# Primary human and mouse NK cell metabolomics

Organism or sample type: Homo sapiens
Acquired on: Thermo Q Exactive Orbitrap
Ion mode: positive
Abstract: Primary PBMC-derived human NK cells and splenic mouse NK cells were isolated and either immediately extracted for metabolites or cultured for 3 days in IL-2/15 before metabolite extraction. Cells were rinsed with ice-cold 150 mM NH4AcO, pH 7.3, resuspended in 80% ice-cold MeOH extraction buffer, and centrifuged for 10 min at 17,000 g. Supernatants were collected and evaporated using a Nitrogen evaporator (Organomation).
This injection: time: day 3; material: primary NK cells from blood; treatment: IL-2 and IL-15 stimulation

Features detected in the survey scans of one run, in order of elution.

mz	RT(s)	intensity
266.074	311	1.9e4
532.504	311	1.7e4
332.322	311	1.3e4
162.112	311	1.1e4
160.075	311	1.1e4
98.976	311	1.1e4
247.166	311	7.1e3
114.128	311	6.8e3
147.117	311	6.3e3
325.037	314	9.5e4
319.504	314	6.8e4
203.102	314	3.7e4
219.097	314	2.8e4
198.087	314	2.5e4
185.092	314	2.4e4
131.047	314	1.9e4
154.086	314	1.8e4
130.123	314	1.5e4
271.201	314	1.5e4
253.129	314	1.5e4
190.050	314	1.4e4
189.988	314	1.2e4
319.905	314	1.2e4
142.065	314	1.1e4
147.080	314	1.0e4
206.094	314	9.9e3
149.132	314	9.0e3
335.196	314	7.9e3
139.018	314	7.6e3
280.096	314	7.3e3
212.138	314	7.2e3
176.074	314	5.9e3
106.049	318	1.3e5
229.154	318	1.3e5
148.060	318	1.2e5
85.048	318	1.2e5
141.066	318	1.1e5
190.107	318	1.1e5
237.086	318	9.9e4
144.065	318	9.5e4
164.091	318	8.7e4
302.120	318	8.4e4
123.055	318	6.9e4
244.118	318	5.3e4
129.066	318	4.6e4
187.107	318	4.6e4
360.322	318	4.3e4
128.071	318	3.5e4
212.072	318	3.5e4
241.080	318	3.3e4
176.092	318	3.3e4
467.383	318	3.2e4
216.123	318	3.1e4
234.133	318	2.2e4
261.120	318	2.2e4
168.065	318	1.7e4
236.149	318	1.5e4
112.076	318	1.5e4
408.307	318	1.4e4
129.102	318	1.3e4
246.133	318	1.3e4
133.101	318	1.2e4
111.044	318	1.2e4
188.092	318	1.1e4
218.102	318	9.6e3
139.075	318	9.2e3
153.127	318	9.1e3
153.102	318	9.0e3
181.122	318	8.7e3
147.076	321	5.4e4
120.066	321	5.2e4
184.072	321	4.2e4
157.061	321	3.9e4
166.107	321	3.0e4
217.118	321	1.8e4
234.185	321	1.4e4
236.081	321	8.2e3
204.066	321	7.4e3
286.104	324	1.1e5
203.052	324	4.5e4
160.097	324	3.0e4
282.119	324	1.7e4
186.076	324	1.5e4
353.265	324	1.1e4
305.108	324	7.6e3
198.079	324	6.8e3
135.080	324	6.8e3
367.375	324	6.2e3
174.038	328	1.2e5
118.092	328	4.7e4
267.058	328	4.4e4
118.081	328	3.6e4
283.126	328	3.3e4
227.086	328	2.6e4
148.097	328	2.6e4
112.116	328	2.2e4
184.097	328	2.2e4
180.087	328	1.1e4
220.040	328	9.8e3
166.053	328	7.5e3
